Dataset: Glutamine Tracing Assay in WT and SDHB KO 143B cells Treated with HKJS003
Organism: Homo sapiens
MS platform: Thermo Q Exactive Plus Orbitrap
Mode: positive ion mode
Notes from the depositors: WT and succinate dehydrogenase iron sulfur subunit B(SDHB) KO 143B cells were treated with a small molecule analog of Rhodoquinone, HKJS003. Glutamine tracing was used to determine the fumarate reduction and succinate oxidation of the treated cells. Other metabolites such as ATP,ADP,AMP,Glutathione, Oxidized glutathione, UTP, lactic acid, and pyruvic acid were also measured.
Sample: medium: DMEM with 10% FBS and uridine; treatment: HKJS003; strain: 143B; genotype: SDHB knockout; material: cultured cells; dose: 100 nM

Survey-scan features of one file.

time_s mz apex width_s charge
589 211.096 8.5e4 14 -
589 258.663 6.9e4 22 -
589 380.858 4.5e4 10 -
589 262.907 3.6e4 9 -
589 163.098 3.6e4 32 -
589 158.137 3.6e4 22 -
589 160.153 3.0e4 19 -
591 205.082 2.1e5 14 -
591 210.099 1.5e5 13 -
591 220.118 8.1e4 88 -
591 313.030 6.6e4 10 -
591 105.069 3.2e4 7 -
591 206.190 2.7e4 10 -
592 74.061 5.7e5 141 -
592 273.037 2.5e5 14 -
592 276.155 2.0e5 13 -
592 336.105 6.7e4 14 -
594 97.029 1.4e5 7 -
594 118.091 5.4e4 22 -
594 167.082 4.8e4 39 -
594 279.101 2.6e4 7 -
595 553.061 1.9e5 16 -
595 725.927 9.1e4 16 1
595 190.108 8.4e4 190 -
595 546.999 7.7e4 16 -
595 734.062 5.7e4 12 -
595 377.229 3.4e4 19 -
595 138.103 2.9e4 12 -
595 123.092 2.8e4 13 -
596 570.999 5.5e5 14 1
596 627.949 2.1e5 16 1
596 260.197 1.1e5 13 -
596 573.991 8.8e4 17 1
596 207.998 7.3e4 19 -
596 292.982 6.0e4 9 -
596 114.055 3.9e4 28 -
596 157.097 3.9e4 26 -
596 556.053 3.3e4 9 -
596 127.123 2.9e4 12 -
596 145.097 2.6e4 14 -
598 511.991 2.7e5 14 1
598 88.040 2.5e5 13 -
598 567.063 2.3e5 12 -
598 346.126 7.3e4 10 -
598 205.155 6.9e4 16 -
598 307.033 5.4e4 9 -
598 118.091 5.4e4 17 -
598 166.046 5.0e4 25 -
598 89.037 4.8e4 13 -
598 97.992 4.4e4 17 -
598 348.070 4.2e4 12 -
598 137.107 4.2e4 37 -
598 120.091 3.9e4 81 -
598 114.105 3.5e4 25 -
598 172.147 3.3e4 10 -
598 313.176 3.0e4 13 -
599 144.048 2.2e5 51 -
599 187.013 1.5e5 13 -
599 532.962 1.4e5 14 1
599 137.059 1.0e5 25 -
599 158.027 7.0e4 10 -
599 809.011 5.5e4 6 -
599 912.005 5.4e4 14 -
599 84.064 4.1e4 46 -
599 611.026 3.9e4 12 -
599 140.050 3.3e4 12 -
599 564.922 2.9e4 9 -
599 170.058 2.8e4 10 -
601 89.055 6.1e5 57 -
601 176.038 4.3e5 13 -
601 612.120 2.9e5 14 1
601 589.045 2.9e5 14 -
601 97.029 2.1e5 10 -
601 262.051 9.4e4 23 -
601 139.053 8.4e4 23 -
601 665.039 6.5e4 17 -
601 94.046 4.9e4 45 -
601 136.112 4.2e4 33 -
601 685.203 3.5e4 13 -
601 545.959 3.1e4 9 -
602 86.097 5.9e5 19 -
602 450.067 1.5e5 13 -
602 426.991 1.1e5 16 -
602 123.075 5.3e4 39 -
602 366.096 5.1e4 10 -
602 137.065 5.0e4 41 -
602 502.987 4.9e4 13 -
602 194.076 4.3e4 13 -
602 108.081 3.6e4 17 -
602 429.279 3.5e4 14 -
602 570.458 3.1e4 27 -
602 166.123 2.6e4 16 -
604 191.066 4.0e5 14 -
604 274.014 2.1e5 16 -
604 134.045 7.2e4 14 -
604 350.326 6.1e4 103 -
604 567.970 5.5e4 20 -
604 526.432 4.3e4 178 -
604 213.094 4.2e4 30 -
604 195.080 3.8e4 7 -
604 313.321 3.1e4 36 -
605 294.140 1.3e5 10 -
605 337.172 1.2e5 13 -
605 192.063 8.1e4 13 -
605 319.114 4.8e4 12 -
605 178.036 4.1e4 158 -
605 195.073 3.2e4 13 -
605 614.484 3.1e4 9 -
605 167.090 3.0e4 23 -
607 291.130 2.1e5 10 -
607 309.166 8.5e4 13 -
607 295.143 7.5e4 12 -
607 290.146 4.5e4 6 -
607 365.062 3.8e4 12 -
607 112.051 3.3e4 10 -
608 127.039 5.8e5 6 -
608 303.048 2.3e5 13 -
608 364.065 9.7e4 13 -
608 118.083 4.7e4 13 -
608 366.116 3.8e4 9 -
608 536.374 3.6e4 42 -
608 190.050 3.3e4 10 -
608 295.996 3.2e4 13 -
608 198.113 2.7e4 10 -
609 343.040 5.2e4 12 -
609 319.161 4.5e4 9 -
609 321.058 3.9e4 7 -
609 255.195 3.8e4 26 -
609 367.056 3.8e4 12 -
611 240.142 4.2e4 30 -
611 373.051 4.1e4 15 -
611 436.342 3.2e4 20 -
612 114.092 5.8e5 13 -
612 278.063 3.5e5 13 -
612 440.963 8.8e4 13 -
612 251.201 4.0e4 22 -
612 126.078 3.7e4 26 -
612 212.106 2.7e4 9 -
614 243.026 6.1e5 12 -
614 261.037 5.9e5 13 1
614 98.985 4.7e5 15 -
614 207.005 3.6e5 13 -
614 140.011 3.0e5 12 -
614 355.173 1.7e5 15 -
614 333.058 1.6e5 15 -
614 433.109 1.6e5 13 -
614 521.067 1.5e5 9 -
614 109.029 1.4e5 13 -
614 543.049 1.2e5 9 -
614 744.083 8.6e4 13 -
614 706.082 7.7e4 22 -
614 99.044 7.3e4 10 -
614 284.053 6.1e4 12 -
614 351.068 5.8e4 17 -
614 618.199 5.7e4 29 -
614 85.029 5.1e4 7 -
614 168.066 5.0e4 19 -
614 180.102 4.2e4 46 -
614 360.996 4.1e4 10 -
615 327.080 3.3e5 10 -
615 432.112 2.8e5 12 -
615 427.095 2.1e5 12 -
615 311.112 1.4e5 13 -
615 618.073 1.3e5 13 -
615 356.169 1.3e5 12 -
615 402.978 8.3e4 13 -
615 298.993 7.7e4 15 -
615 287.087 5.9e4 13 -
615 565.030 5.3e4 10 -
615 705.939 5.1e4 15 -
615 304.025 4.8e4 9 -
615 147.078 3.9e4 10 -
615 158.045 3.6e4 7 -
615 478.960 3.3e4 9 -
615 230.175 3.1e4 17 -
617 175.144 2.8e5 15 1
617 310.115 1.9e5 13 -
617 617.948 9.3e4 26 -
617 428.093 4.7e4 7 -
617 618.324 4.5e4 25 -
617 108.081 3.0e4 20 -
618 706.225 1.0e5 19 -
618 343.054 6.3e4 12 -
618 282.120 5.3e4 9 -
618 287.130 5.0e4 9 -
618 82.066 3.6e4 15 -
618 286.127 3.0e4 7 -
620 397.165 6.1e5 31 1
620 288.134 6.0e5 12 -
620 289.131 3.8e5 10 -
620 283.117 2.1e5 12 -
620 277.103 1.5e5 12 -
620 284.114 8.1e4 12 -
620 97.085 3.6e4 108 -
620 210.113 3.3e4 51 -
620 414.884 3.0e4 22 -
620 391.182 2.9e4 10 -
621 298.097 8.6e4 33 -
621 124.059 3.8e4 39 -
621 259.957 3.4e4 32 -
621 205.004 3.4e4 45 -
621 168.102 3.1e4 35 -
621 344.228 3.1e4 38 -
622 405.023 1.6e5 13 -
622 243.074 6.3e4 19 -
622 706.368 6.3e4 20 -
622 404.026 6.0e4 13 -
622 230.964 3.9e4 13 -
624 100.113 6.3e5 12 -
624 442.147 6.7e4 10 -
624 706.512 6.0e4 17 -
624 334.036 4.3e4 10 -
624 245.057 4.2e4 15 -
624 241.216 3.9e4 13 -
624 218.984 3.6e4 23 -
624 429.279 3.3e4 10 -
624 531.408 3.3e4 12 -
624 132.066 3.0e4 15 -
624 183.102 2.8e4 7 -
625 336.140 1.9e5 10 1
625 291.082 1.1e5 12 -
625 134.045 7.4e4 12 -
625 288.979 3.6e4 32 -
625 222.112 3.5e4 16 -
625 167.090 2.9e4 7 -
625 120.966 2.6e4 13 -
627 114.092 6.1e5 12 -
627 142.948 4.1e5 28 -
627 262.907 1.4e5 25 -
627 300.984 8.7e4 26 -
627 746.098 8.4e4 13 -
627 313.064 7.5e4 10 -
627 617.823 7.0e4 35 -
627 290.146 5.9e4 10 -
627 379.916 5.8e4 25 -
627 158.922 5.5e4 22 -
627 358.876 5.0e4 20 -
627 186.124 4.1e4 73 -
627 132.056 3.4e4 34 -
627 220.133 3.3e4 26 -
627 428.037 2.6e4 15 -
628 234.077 1.5e5 28 -
628 118.083 5.0e4 25 -
628 186.113 4.7e4 152 -
628 223.169 3.6e4 60 -
628 236.957 3.3e4 20 -
630 335.090 1.5e5 31 -
630 380.858 8.9e4 19 -
630 240.925 4.2e4 28 -
630 240.143 2.9e4 16 -
631 86.097 5.6e5 55 -
631 183.975 9.9e4 26 -
631 336.087 8.4e4 31 -
631 158.986 7.0e4 48 -
631 106.053 5.8e4 26 -
631 237.955 4.6e4 83 -
631 158.137 3.8e4 28 -
631 655.165 3.8e4 16 -
631 127.123 3.4e4 26 -
631 278.881 3.4e4 16 -
631 436.867 3.2e4 12 -
633 100.113 6.0e5 12 -
633 156.991 1.4e5 41 -
633 164.930 1.0e5 23 -
633 300.892 9.4e4 26 -
633 278.910 7.4e4 26 -
633 651.146 7.1e4 13 1
633 656.163 5.3e4 17 1
633 382.866 4.3e4 10 -
633 185.129 3.7e4 31 -
633 399.034 3.5e4 22 -
633 74.077 3.3e4 105 -
633 83.050 2.8e4 31 -
633 759.222 2.7e4 15 -
634 155.129 4.9e5 136 -
634 484.277 1.4e5 17 1
634 330.073 1.2e5 29 -
634 340.081 8.4e4 10 -
634 650.148 8.2e4 16 -
634 128.954 5.0e4 22 -
634 145.097 4.2e4 32 -
634 345.098 3.8e4 6 -
634 322.874 2.8e4 16 -
636 220.925 9.0e4 23 -
636 158.081 3.5e4 20 -
636 133.086 3.4e4 16 -
637 238.038 1.3e5 13 -
637 111.075 3.5e4 15 -
637 149.096 3.3e4 22 -
637 164.120 2.8e4 19 -
639 201.973 4.9e4 31 -
639 300.202 3.3e4 25 -
639 163.123 2.9e4 16 -
640 114.092 5.6e5 23 -
640 181.122 5.0e4 85 -
640 118.091 4.6e4 15 -
640 420.332 3.6e4 12 -
640 140.986 3.1e4 42 -
640 137.065 3.0e4 17 -
640 167.090 2.6e4 6 -
641 248.077 7.5e4 10 -
641 147.078 4.5e4 42 -
641 400.244 3.2e4 19 -
641 174.113 2.6e4 10 -
643 288.134 9.2e4 12 -
643 257.107 6.7e4 12 -
643 444.032 5.7e4 36 -
643 662.143 3.6e4 7 -
643 399.145 3.5e4 17 -
643 129.068 3.4e4 22 -
643 445.029 3.1e4 9 -
644 146.165 2.1e5 26 -
644 277.103 1.9e5 12 -
644 646.173 1.8e5 12 1
644 645.175 1.2e5 13 -
644 188.176 8.5e4 49 -
644 309.166 6.3e4 10 -
644 89.108 4.4e4 32 -
644 282.120 4.4e4 10 -
644 636.140 4.0e4 10 -
644 190.183 3.7e4 47 -
644 117.139 3.6e4 23 -
644 167.118 3.1e4 15 -
644 130.065 2.8e4 23 -
644 105.070 2.7e4 16 -
646 205.155 2.0e5 13 -
646 640.158 1.9e5 13 -
646 641.156 1.8e5 13 1
646 287.137 9.1e4 10 -
646 259.092 8.3e4 12 -
646 635.142 5.9e4 12 -
646 270.123 4.6e4 6 -
646 283.117 4.2e4 9 -
646 436.342 3.3e4 49 -
646 289.131 3.2e4 7 -
646 232.170 3.2e4 35 -
647 206.152 2.8e5 20 2
647 681.108 1.5e5 13 1
647 129.139 5.1e4 47 -
647 147.113 3.4e4 7 -
647 489.133 3.2e4 9 -
647 133.080 3.0e4 19 -
647 135.080 2.8e4 26 -
647 213.094 2.8e4 51 -
647 708.512 2.6e4 10 -
649 675.094 2.1e5 13 -
649 680.110 2.0e5 15 -
649 676.092 1.8e5 13 1
649 622.189 1.8e5 12 -
649 674.096 1.6e5 15 -
649 679.113 1.2e5 13 -
649 617.172 1.1e5 12 -
649 671.076 6.3e4 12 -
649 616.169 5.4e4 12 -
649 269.101 5.4e4 15 -
649 670.078 5.3e4 15 -
649 208.133 3.4e4 34 -
649 101.060 3.2e4 15 -
650 263.088 2.7e5 13 -
650 277.032 8.5e4 17 -
650 669.079 6.6e4 12 -
650 312.599 5.5e4 10 -
650 312.099 5.1e4 7 -
650 309.592 5.0e4 15 -
650 717.141 4.4e4 6 -
650 716.144 4.1e4 7 -
650 112.051 3.8e4 25 -
652 245.077 1.3e5 13 -
652 253.079 5.8e4 10 -
652 721.160 4.2e4 9 -
652 130.123 4.0e4 145 -
652 136.112 3.8e4 51 -
652 285.069 3.7e4 12 -
652 244.191 2.7e4 28 -
653 250.069 8.8e4 10 -
653 299.014 7.2e4 25 -
653 185.117 4.0e4 86 -
653 253.085 3.8e4 7 -
653 220.133 3.4e4 25 -
653 87.045 2.8e4 10 -
653 183.102 2.8e4 10 -
655 259.021 2.1e5 17 -
655 222.116 8.0e4 31 -
655 202.997 5.0e4 13 -
655 189.091 4.1e4 9 -
655 254.082 3.6e4 10 -
655 108.081 3.4e4 31 -
655 187.181 3.4e4 38 -
655 97.028 3.1e4 10 -
656 523.972 1.7e5 15 1
656 142.939 1.1e5 15 -
656 268.104 1.1e5 38 -
656 271.054 8.9e4 13 -
656 166.015 8.8e4 10 -
656 604.922 6.9e4 15 -
656 118.082 5.9e4 177 -
656 322.090 5.9e4 15 -
656 214.099 5.8e4 33 -
656 252.082 5.4e4 10 -
656 106.053 4.5e4 7 -
